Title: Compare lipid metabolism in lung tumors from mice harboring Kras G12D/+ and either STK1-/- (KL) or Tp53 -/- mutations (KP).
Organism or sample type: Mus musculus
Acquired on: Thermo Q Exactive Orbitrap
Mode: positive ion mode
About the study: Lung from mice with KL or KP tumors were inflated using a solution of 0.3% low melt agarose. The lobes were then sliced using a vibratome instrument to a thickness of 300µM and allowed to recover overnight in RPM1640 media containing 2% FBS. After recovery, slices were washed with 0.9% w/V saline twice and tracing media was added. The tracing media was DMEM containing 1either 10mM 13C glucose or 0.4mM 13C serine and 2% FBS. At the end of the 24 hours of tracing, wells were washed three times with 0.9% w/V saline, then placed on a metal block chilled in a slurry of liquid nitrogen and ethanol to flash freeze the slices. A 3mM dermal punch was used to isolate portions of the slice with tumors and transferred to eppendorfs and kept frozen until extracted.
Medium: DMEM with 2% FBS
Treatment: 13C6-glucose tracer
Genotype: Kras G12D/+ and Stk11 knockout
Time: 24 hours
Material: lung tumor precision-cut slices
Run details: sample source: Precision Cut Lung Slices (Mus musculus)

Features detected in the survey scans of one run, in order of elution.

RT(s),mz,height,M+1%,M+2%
468,356.315,3.1e6,24,-
468,389.268,1.9e6,23,-
468,628.499,6.2e5,39,-
469,682.405,7.9e5,34,-
469,354.328,6.8e5,-,-
469,410.293,6.6e5,20,-
469,660.423,3.9e6,39,5
470,510.355,7.1e6,26,4
470,537.368,5.1e6,25,5
470,485.369,3.2e6,25,4
470,532.337,1.1e6,30,-
470,514.380,1.0e6,-,-
470,520.316,9.1e5,25,-
470,538.350,6.1e5,38,-
470,513.365,8.2e5,21,-
470,578.379,6.3e5,-,-
471,556.397,2.1e6,29,7
472,530.324,2.5e6,29,-
472,491.343,1.6e6,27,-
472,532.365,1.6e6,25,-
472,514.355,1.1e6,-,-
472,327.231,5.2e6,22,3
472,396.347,9.1e5,19,-
473,280.263,6.4e6,18,2
473,302.245,7.7e5,19,-
473,417.332,4.5e6,22,-
473,584.472,8.5e5,34,-
474,730.465,1.6e6,46,8
474,548.371,1.6e6,35,9
474,350.326,6.7e5,-,-
475,341.247,7.8e5,22,-
476,441.307,1.5e6,17,-
476,468.308,6.9e5,-,-
476,443.323,2.9e6,21,4
476,343.295,1.4e6,-,-
476,263.237,1.0e6,19,-
476,415.316,9.7e5,25,-
476,355.283,8.9e5,21,-
476,403.284,7.6e5,28,-
477,460.279,5.3e6,23,2
477,606.413,1.5e6,33,-
477,462.295,1.4e6,-,-
477,305.247,7.2e5,-,-
478,379.284,1.1e6,24,-
478,662.439,1.1e6,34,8
478,371.101,7.5e5,22,14
478,554.176,6.9e5,35,24
479,540.447,8.0e5,32,-
479,313.273,7.6e5,23,-
480,378.334,2.2e6,-,-
480,327.227,1.1e6,18,-
480,356.352,9.3e5,-,-
480,377.322,9.0e5,-,-
480,506.361,1.3e6,29,-
481,678.434,1.1e6,38,-
481,664.419,6.9e5,-,-
481,578.346,6.8e5,29,-
483,530.358,8.7e5,27,-
483,508.376,4.5e6,29,5
485,546.353,3.2e6,27,7
485,672.423,1.7e6,40,-
486,527.381,3.4e6,24,13
486,1026.612,1.1e6,57,37
487,686.358,5.8e6,35,7
487,1016.575,1.3e6,65,16
487,691.313,1.2e6,39,-
487,902.539,7.9e5,-,-
487,669.331,6.4e6,36,8
487,697.361,5.9e6,33,7
487,1290.630,4.9e6,80,28
487,972.481,2.4e6,108,-
487,994.593,1.8e6,63,19
487,947.553,1.7e6,57,22
487,1295.585,1.6e6,73,27
487,1273.603,1.1e6,75,30
487,581.243,1.1e6,34,-
487,1291.131,9.7e5,41,-
488,656.808,1.3e6,64,-
488,974.958,1.0e6,124,-
488,705.342,6.8e5,43,-
488,675.260,1.3e6,38,-
489,696.353,3.7e6,-,-
489,588.366,1.2e6,32,-
489,704.449,1.0e6,40,-
489,668.347,6.4e5,-,-
489,686.439,2.7e6,41,7
490,595.504,1.2e6,42,6
490,894.533,8.4e5,55,17
491,608.393,1.9e6,29,5
491,504.306,6.2e5,31,-
491,622.408,3.9e6,33,9
492,892.562,7.4e5,63,16
492,625.418,6.5e5,30,18
492,756.481,8.1e5,44,-
493,676.455,7.5e5,40,-
493,990.636,7.1e5,57,23
493,632.429,7.0e5,34,-
493,597.484,6.5e5,43,10
495,690.639,8.1e5,41,11
497,580.361,1.6e6,33,7
